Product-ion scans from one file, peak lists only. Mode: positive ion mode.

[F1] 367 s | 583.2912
strong (>30%): 583.2915
weak (<5%): 64.8106 553.2806

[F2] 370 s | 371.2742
strong (>30%): 371.2743
medium (5-30%): 353.2637 163.0917

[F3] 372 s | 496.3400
strong (>30%): 496.3398

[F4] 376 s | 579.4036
strong (>30%): 579.4036
medium (5-30%): 578.4073

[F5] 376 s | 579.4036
strong (>30%): 579.4041
weak (<5%): 64.3787

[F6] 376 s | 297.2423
strong (>30%): 279.2318 297.2440

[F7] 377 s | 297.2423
strong (>30%): 279.2319 297.2440

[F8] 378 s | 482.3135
strong (>30%): 480.3082
weak (<5%): 482.3136

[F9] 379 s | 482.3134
strong (>30%): 341.2957
medium (5-30%): 339.2894 340.2932 69.0699

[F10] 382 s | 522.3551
strong (>30%): 522.3552

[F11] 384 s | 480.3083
strong (>30%): 480.3083

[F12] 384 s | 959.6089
strong (>30%): 959.6089

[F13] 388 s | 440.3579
strong (>30%): 440.3579

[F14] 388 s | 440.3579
strong (>30%): 59.0492 423.3315

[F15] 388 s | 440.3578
strong (>30%): 59.0492 423.3315

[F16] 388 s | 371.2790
strong (>30%): 371.2790

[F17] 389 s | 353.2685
strong (>30%): 353.2693 183.1380

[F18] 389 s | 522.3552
strong (>30%): 522.3552

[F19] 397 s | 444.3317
strong (>30%): 444.3317

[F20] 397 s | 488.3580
strong (>30%): 488.3580

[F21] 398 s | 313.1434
strong (>30%): 313.1434

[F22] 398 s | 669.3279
strong (>30%): 669.3265 583.2911 87.0440
medium (5-30%): 565.2805

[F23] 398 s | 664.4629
strong (>30%): 313.1434 664.4628

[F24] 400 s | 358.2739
strong (>30%): 358.2739

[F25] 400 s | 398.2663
strong (>30%): 398.2664

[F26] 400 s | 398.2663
strong (>30%): 398.2666
weak (<5%): 221.1024

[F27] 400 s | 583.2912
strong (>30%): 583.2913

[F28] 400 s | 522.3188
strong (>30%): 522.3187

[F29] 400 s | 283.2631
strong (>30%): 283.2631

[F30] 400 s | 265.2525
strong (>30%): 265.2525

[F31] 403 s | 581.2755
strong (>30%): 581.2756

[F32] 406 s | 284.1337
strong (>30%): 254.1226 266.1230 243.1203 284.1318

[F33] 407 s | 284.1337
strong (>30%): 254.1223 243.1201 266.1230 284.1324

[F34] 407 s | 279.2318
strong (>30%): 279.2318

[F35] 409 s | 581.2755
strong (>30%): 581.2756

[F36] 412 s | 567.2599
strong (>30%): 567.2599

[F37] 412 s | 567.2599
strong (>30%): 567.2596
medium (5-30%): 539.2652
weak (<5%): 63.0293

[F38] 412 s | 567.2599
strong (>30%): 567.2596
medium (5-30%): 539.2647
weak (<5%): 63.0293

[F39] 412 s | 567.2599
strong (>30%): 567.2592
medium (5-30%): 539.2650

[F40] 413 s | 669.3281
strong (>30%): 669.3281

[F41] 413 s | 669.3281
strong (>30%): 565.2808 491.2442
medium (5-30%): 506.2678

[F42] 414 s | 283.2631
strong (>30%): 283.2631

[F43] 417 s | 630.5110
strong (>30%): 385.2759 101.0404 595.4740

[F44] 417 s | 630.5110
strong (>30%): 630.5111
medium (5-30%): 629.5143

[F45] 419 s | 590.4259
strong (>30%): 590.4260

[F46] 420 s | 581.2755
strong (>30%): 581.2755

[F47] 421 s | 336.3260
strong (>30%): 336.3260

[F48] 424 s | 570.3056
strong (>30%): 570.3054
medium (5-30%): 482.2531 511.2923 481.2499 496.2686 510.2876 452.2794
weak (<5%): 451.2749 438.2646 480.2468 437.2583 450.2722 436.2548 495.2650 555.2816 509.2846 422.2367

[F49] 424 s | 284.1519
strong (>30%): 254.1415 69.0699 55.0543

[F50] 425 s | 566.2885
strong (>30%): 284.1519 202.0777
medium (5-30%): 203.0808 285.1550

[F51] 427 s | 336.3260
strong (>30%): 319.2852 336.3271
